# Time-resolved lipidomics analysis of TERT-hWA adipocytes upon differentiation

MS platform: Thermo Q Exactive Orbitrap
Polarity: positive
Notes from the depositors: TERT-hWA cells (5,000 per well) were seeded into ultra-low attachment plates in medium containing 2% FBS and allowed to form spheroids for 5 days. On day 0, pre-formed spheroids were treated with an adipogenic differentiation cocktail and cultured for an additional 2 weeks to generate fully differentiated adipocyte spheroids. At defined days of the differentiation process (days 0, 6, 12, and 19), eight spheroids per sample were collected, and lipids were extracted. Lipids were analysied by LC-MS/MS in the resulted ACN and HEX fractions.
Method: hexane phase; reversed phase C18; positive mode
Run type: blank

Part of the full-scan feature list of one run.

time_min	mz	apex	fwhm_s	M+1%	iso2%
10.00	647.424	8.1e4	22	46	-
10.00	615.430	5.3e4	11	-	-
10.00	360.363	3.8e4	13	-	-
10.00	777.813	3.2e4	122	-	-
10.00	294.264	3.0e4	151	-	-
10.00	365.346	2.8e4	40	-	-
10.00	400.234	2.2e4	38	-	-
10.00	268.199	2.2e4	35	-	-
10.05	998.291	1.5e5	11	97	84
10.05	279.232	4.7e4	261	-	-
10.05	346.010	3.8e4	167	-	-
10.05	408.311	3.4e4	173	-	-
10.05	283.151	3.2e4	103	-	-
10.05	304.212	2.6e4	43	-	-
10.05	368.265	2.5e4	43	-	-
10.10	813.508	4.4e4	21	-	-
10.10	542.515	4.2e4	38	-	-
10.10	514.484	4.1e4	38	-	-
10.10	349.061	3.7e4	165	-	-
10.10	257.100	3.1e4	146	-	-
10.10	305.253	3.0e4	146	-	-
10.14	808.552	1.9e5	16	55	22
10.14	836.583	1.3e5	16	62	-
10.14	604.790	4.8e4	350	-	-
10.14	428.199	3.7e4	465	-	-
10.14	352.103	3.2e4	149	-	-
10.18	336.129	6.7e4	189	-	-
10.18	309.204	6.1e4	189	-	-
10.18	519.439	5.9e4	43	52	-
10.18	267.158	4.3e4	278	-	-
10.18	293.173	3.7e4	294	-	-
10.18	414.313	3.7e4	200	-	-
10.18	313.162	3.5e4	127	-	-
10.18	335.175	2.8e4	16	-	-
10.18	436.400	2.5e4	40	-	-
10.18	544.894	2.2e4	46	-	-
10.23	593.361	9.5e4	13	-	-
10.23	672.500	6.9e4	11	-	-
10.23	651.868	4.3e4	157	-	-
10.23	422.291	3.5e4	173	-	-
10.23	335.221	3.4e4	194	-	-
10.23	762.821	3.1e4	170	-	-
10.23	548.505	3.0e4	46	-	-
10.23	497.259	2.9e4	16	-	-
10.23	432.281	2.8e4	27	-	-
10.23	640.835	2.7e4	62	-	-
10.28	421.889	2.9e4	125	-	-
10.28	400.903	2.9e4	178	-	-
10.32	317.115	1.1e5	173	-	-
10.32	337.253	1.1e5	11	36	-
10.32	736.610	5.9e4	14	-	-
10.32	499.905	3.9e4	165	-	-
10.32	274.172	3.5e4	35	-	-
10.32	267.121	2.9e4	127	-	-
10.36	576.500	2.0e5	35	39	-
10.36	490.426	1.3e5	13	40	-
10.36	518.458	1.1e5	16	38	-
10.36	569.400	6.5e4	32	-	-
10.36	562.541	4.4e4	16	-	-
10.36	582.863	3.3e4	24	-	-
10.36	434.781	3.1e4	108	-	-
10.36	285.131	3.0e4	119	-	-
10.41	520.474	1.2e5	11	-	-
10.41	834.221	9.2e4	13	-	-
10.41	359.241	7.1e4	57	-	-
10.41	684.804	5.3e4	269	-	-
10.41	441.789	5.3e4	192	-	-
10.41	288.956	4.0e4	114	-	-
10.41	556.531	3.6e4	11	-	-
10.41	350.988	3.6e4	173	-	-
10.41	482.288	3.1e4	178	-	-
10.41	280.097	2.7e4	70	-	-
10.41	286.274	2.6e4	70	-	-
10.46	562.484	1.2e5	13	-	-
10.46	567.439	1.0e5	11	-	-
10.46	717.452	9.8e4	11	59	-
10.46	590.515	9.3e4	11	-	-
10.46	489.877	2.4e4	22	-	-
10.50	561.450	8.8e4	11	-	-
10.50	709.826	4.0e4	186	-	-
10.50	332.916	3.8e4	280	-	-
10.50	886.769	3.2e4	125	-	-
10.50	468.891	2.9e4	59	-	-
10.54	604.381	1.2e5	16	-	-
10.54	556.493	5.9e4	19	-	-
10.54	776.488	5.7e4	11	-	-
10.54	370.129	3.6e4	219	-	-
10.54	329.230	3.2e4	100	-	-
10.59	721.508	1.8e5	22	-	-
10.59	748.455	9.1e4	21	-	-
10.59	393.288	5.3e4	89	-	-
10.59	259.206	4.1e4	192	-	-
10.63	796.526	1.4e5	19	-	-
10.63	797.530	1.3e5	14	-	-
10.63	745.392	1.2e5	11	-	-
10.63	670.411	8.8e4	16	-	-
10.63	571.461	7.5e4	137	-	-
10.63	963.588	7.0e4	22	-	-
10.63	283.175	4.9e4	110	-	-
10.68	706.494	1.5e5	11	67	-
